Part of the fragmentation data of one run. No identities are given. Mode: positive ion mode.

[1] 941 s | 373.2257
[187.083 | 405; 193.119 | 143; 254.319 | 469; 260.953 | 133; 269.224 | 155; 295.147 | 231; 299.295 | 165; 313.134 | 277; 317.165 | 279; 329.186 | 154; 345.216 | 170; 355.229 | 1000; 356.221 | 138; 356.962 | 456]

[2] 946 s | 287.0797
[177.023 | 1000; 181.177 | 28; 185.117 | 35; 205.140 | 23; 213.217 | 33; 217.151 | 37; 224.976 | 29; 227.045 | 78; 233.194 | 20; 243.254 | 21; 245.096 | 109; 255.140 | 22; 269.204 | 240; 270.242 | 47]

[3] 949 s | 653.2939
[143.070 | 17; 239.045 | 19; 337.023 | 19; 391.070 | 137; 393.085 | 42; 405.093 | 15; 447.130 | 52; 515.391 | 48; 523.163 | 368; 525.177 | 44; 579.225 | 1000; 581.241 | 97; 593.242 | 30; 635.288 | 825]

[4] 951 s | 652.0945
[106.867 | 54; 115.075 | 430; 143.070 | 1000; 171.066 | 159; 184.073 | 192; 186.234 | 62; 232.159 | 56; 415.213 | 62; 481.263 | 56; 511.812 | 53; 518.090 | 65; 608.379 | 58; 620.461 | 73; 646.101 | 54]

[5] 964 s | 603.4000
[465.559 | 19; 518.347 | 106; 540.281 | 22; 543.223 | 57; 545.308 | 1000; 545.921 | 44; 559.182 | 37; 560.419 | 20; 565.033 | 20; 567.367 | 30; 585.005 | 58; 585.638 | 77; 586.471 | 45; 594.623 | 114]

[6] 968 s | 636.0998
[551.189 | 29; 573.030 | 39; 574.583 | 25; 576.139 | 50; 579.288 | 52; 580.265 | 82; 591.489 | 25; 594.312 | 23; 601.015 | 382; 605.494 | 21; 613.168 | 19; 617.675 | 33; 618.917 | 1000; 620.148 | 29]

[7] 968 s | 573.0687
[109.065 | 817; 127.075 | 185; 133.086 | 30; 167.979 | 46; 184.073 | 1000; 185.076 | 73; 196.123 | 25; 204.955 | 24; 366.369 | 23; 391.143 | 25; 511.215 | 81; 517.044 | 125; 546.719 | 26; 573.071 | 182]

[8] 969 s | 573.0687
[183.929 | 697; 384.277 | 106; 488.171 | 278; 510.206 | 97; 511.249 | 132; 513.287 | 412; 514.387 | 101; 517.135 | 164; 528.488 | 114; 529.862 | 103; 545.268 | 97; 554.508 | 294; 555.381 | 1000; 556.370 | 225]

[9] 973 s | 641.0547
[329.932 | 39; 496.470 | 52; 521.017 | 35; 565.324 | 36; 578.410 | 45; 581.009 | 83; 583.396 | 160; 584.277 | 1000; 585.304 | 325; 597.014 | 70; 610.019 | 66; 622.358 | 136; 623.283 | 226; 631.798 | 53]

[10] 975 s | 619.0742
[487.376 | 217; 504.986 | 295; 516.270 | 434; 534.169 | 426; 537.452 | 213; 544.322 | 471; 545.284 | 662; 555.938 | 297; 558.591 | 554; 559.290 | 227; 573.431 | 443; 574.459 | 264; 600.883 | 671; 601.677 | 1000]

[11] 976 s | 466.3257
[104.054 | 665; 181.023 | 434; 184.078 | 175; 239.959 | 561; 325.204 | 486; 388.263 | 185; 406.327 | 268; 422.033 | 194; 423.047 | 163; 424.041 | 191; 431.038 | 294; 448.252 | 1000; 449.241 | 943; 457.790 | 229]

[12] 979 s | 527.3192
[135.007 | 15; 191.121 | 395; 398.148 | 421; 453.409 | 43; 454.263 | 345; 467.296 | 38; 469.323 | 22; 471.209 | 15; 484.181 | 63; 485.147 | 20; 491.284 | 14; 509.251 | 135; 510.326 | 1000; 518.474 | 21]

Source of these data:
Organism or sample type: Homo sapiens
MS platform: LTQ Orbitrap Velos
This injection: time: 36 h; extract: MPLEx chloroform/methanol, organic phase (lipids); treatment: pandemic H1N1 influenza virus (Cal04); method: lipidomics LC-MS/MS, positive mode, C18 column, LTQ Orbitrap Velos; strain: Calu-3; material: cultured lung cells, lipid extract
Data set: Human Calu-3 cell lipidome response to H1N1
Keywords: omics, lipidomics, H7N9
